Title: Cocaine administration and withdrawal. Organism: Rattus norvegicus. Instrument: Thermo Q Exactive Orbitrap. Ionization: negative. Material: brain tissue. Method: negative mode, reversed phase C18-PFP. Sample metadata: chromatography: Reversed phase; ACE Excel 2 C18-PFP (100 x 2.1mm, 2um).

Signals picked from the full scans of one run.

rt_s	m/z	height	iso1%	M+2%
341	371.3	5.8e3	-	-
341	937.3	5.8e3	-	-
341	801.8	5.4e3	-	-
342	885.3	1.8e4	-	-
342	931.1	1.5e4	-	-
342	964.8	1.3e4	-	-
342	914.2	1.1e4	-	-
342	633.6	1.0e4	-	-
342	923.3	9.1e3	-	-
342	619.5	8.8e3	-	-
342	845.5	7.9e3	-	-
342	521.6	6.3e3	-	-
342	643.4	6.0e3	-	-
342	582.0	5.9e3	-	-
342	990.4	5.4e3	-	-
342	903.3	3.3e4	-	-
342	978.8	2.5e4	-	-
342	916.6	1.8e4	-	-
342	826.6	1.2e4	-	-
342	935.2	1.2e4	-	-
342	792.2	1.0e4	-	-
342	715.7	9.9e3	-	-
342	251.2	9.6e3	-	-
342	984.8	9.4e3	-	-
342	624.3	7.9e3	-	-
342	829.8	7.7e3	-	-
342	748.8	7.5e3	-	-
342	685.2	6.8e3	-	-
342	337.4	6.7e3	-	-
342	245.2	6.1e3	-	-
343	475.4	1.4e4	-	-
343	729.9	9.5e3	-	-
343	742.7	6.5e3	-	-
343	400.3	6.4e3	-	-
343	401.9	6.3e3	-	-
343	840.7	6.0e3	-	-
343	681.4	5.8e3	-	-
343	704.8	5.7e3	-	-
343	689.6	1.4e4	-	-
343	585.1	1.4e4	-	-
343	802.8	8.2e3	-	-
343	686.5	8.1e3	-	-
343	853.9	7.8e3	-	-
343	705.5	7.6e3	-	-
343	951.8	7.4e3	-	-
343	543.9	1.5e4	-	-
343	335.4	1.1e4	-	-
343	616.7	6.9e3	-	-
343	437.4	6.4e3	-	-
343	546.0	5.9e3	-	-
343	757.5	5.6e3	-	-
344	620.6	3.6e4	-	-
344	583.9	2.1e4	-	-
344	667.4	1.5e4	-	-
344	575.8	1.3e4	-	-
344	719.6	1.1e4	-	-
344	356.7	9.4e3	-	-
344	574.5	9.3e3	-	-
344	598.3	9.2e3	-	-
344	588.4	8.1e3	-	-
344	964.2	7.3e3	-	-
344	965.6	7.2e3	-	-
344	963.4	6.5e3	-	-
344	676.6	6.0e3	-	-
344	712.9	5.5e3	-	-
344	482.4	5.2e3	-	-
344	957.4	3.6e4	79	-
344	256.3	1.7e4	-	-
344	711.2	1.5e4	-	-
344	282.3	1.4e4	-	-
344	666.6	1.1e4	-	-
344	183.2	9.0e3	-	-
344	535.8	7.6e3	-	-
344	636.8	7.2e3	-	-
344	828.4	5.8e3	-	-
344	763.9	5.7e3	-	-
344	558.3	5.5e3	-	-
345	892.1	1.5e4	-	-
345	940.6	1.1e4	-	-
345	249.2	8.7e3	-	-
345	497.4	8.3e3	-	-
345	827.0	7.3e3	-	-
345	287.2	7.1e3	-	-
345	520.6	5.5e3	-	-
345	700.3	5.3e3	-	-
345	836.6	2.9e4	-	-
345	496.4	1.4e4	-	-
345	853.6	1.1e4	-	-
345	934.2	1.1e4	-	-
345	838.9	9.6e3	-	-
345	881.7	9.3e3	-	-
345	995.2	8.8e3	-	-
345	920.8	8.8e3	-	-
345	820.5	6.8e3	-	-
345	986.8	6.7e3	-	-
345	842.7	5.4e3	-	-
346	929.7	1.8e4	-	-
346	564.2	1.5e4	33	-
346	689.1	1.3e4	-	-
346	944.5	1.1e4	-	-
346	639.2	1.0e4	-	-
346	972.9	1.0e4	-	-
346	493.6	8.8e3	-	-
346	239.3	7.5e3	-	-
346	733.3	6.9e3	-	-
346	744.2	5.6e3	-	-
346	459.4	3.7e4	30	-
346	835.6	3.0e4	-	-
346	909.2	1.9e4	-	-
346	929.2	1.6e4	-	-
346	925.1	1.2e4	-	-
346	993.2	1.2e4	-	-
346	405.4	1.1e4	-	-
346	492.5	1.1e4	-	-
346	404.5	1.0e4	-	-
346	938.7	1.0e4	-	-
346	839.7	1.0e4	-	-
346	783.7	1.0e4	-	-
346	422.7	9.8e3	-	-
346	975.6	9.1e3	-	-
346	229.0	8.6e3	-	-
346	314.2	8.3e3	-	-
346	401.1	8.0e3	-	-
346	536.7	8.0e3	-	-
346	629.4	7.7e3	-	-
346	491.4	6.7e3	-	-
346	750.6	6.5e3	-	-
346	707.6	6.2e3	-	-
346	604.8	5.9e3	-	-
346	420.3	5.6e3	-	-
346	435.4	5.4e3	-	-
346	374.9	3.7e4	-	-
346	406.6	2.7e4	-	-
346	421.4	1.6e4	-	-
346	501.4	1.5e4	-	-
346	868.6	1.4e4	-	-
346	855.9	1.4e4	-	-
346	685.7	1.1e4	-	-
346	323.3	1.1e4	-	-
346	923.1	7.3e3	-	-
346	696.9	6.7e3	-	-
346	584.5	5.5e3	-	-
346	990.0	5.3e3	-	-
347	663.7	1.9e4	-	-
347	952.3	1.6e4	70	-
347	966.0	1.3e4	-	-
347	285.3	1.2e4	-	-
347	941.3	1.1e4	-	-
347	921.2	9.8e3	-	-
347	823.9	8.5e3	-	-
347	961.4	8.2e3	-	-
347	996.7	8.0e3	-	-
347	377.2	7.8e3	-	-
347	361.3	6.9e3	-	-
347	643.8	6.1e3	-	-
347	979.0	3.1e4	-	-
347	882.2	1.8e4	-	-
347	879.7	1.4e4	69	-
347	926.2	1.2e4	-	-
347	637.6	9.6e3	-	-
347	159.0	8.9e3	-	-
347	708.3	7.8e3	-	-
347	434.5	7.1e3	-	-
347	545.4	6.4e3	-	-
348	727.7	2.1e4	-	-
348	789.7	1.9e4	-	-
348	931.7	1.9e4	-	-
348	837.6	1.7e4	-	-
348	980.8	1.4e4	-	-
348	936.2	1.2e4	-	-
348	791.6	1.2e4	-	-
348	679.4	8.2e3	-	-
348	583.0	5.8e3	-	-
348	423.4	5.3e3	-	-
348	449.5	5.3e3	-	-
348	885.5	2.4e4	-	-
348	393.8	2.3e4	-	-
348	630.7	2.0e4	-	-
348	692.6	1.7e4	60	-
348	870.5	1.6e4	-	-
348	227.2	1.5e4	-	-
348	758.8	1.2e4	-	-
348	918.4	1.1e4	-	-
348	523.4	1.0e4	55	-
348	950.5	9.5e3	-	-
348	597.3	7.6e3	-	-
348	605.9	5.9e3	-	-
349	992.6	1.5e4	-	-
349	938.5	1.4e4	-	-
349	940.3	1.3e4	-	-
349	635.6	1.2e4	-	-
349	830.5	9.0e3	-	-
349	405.9	8.3e3	-	-
349	819.7	7.9e3	-	-
349	843.4	7.5e3	-	-
349	935.2	6.9e3	-	-
349	771.8	5.7e3	-	-
349	137.1	5.7e3	-	-
349	865.3	5.6e3	-	-
349	800.7	5.4e3	-	-
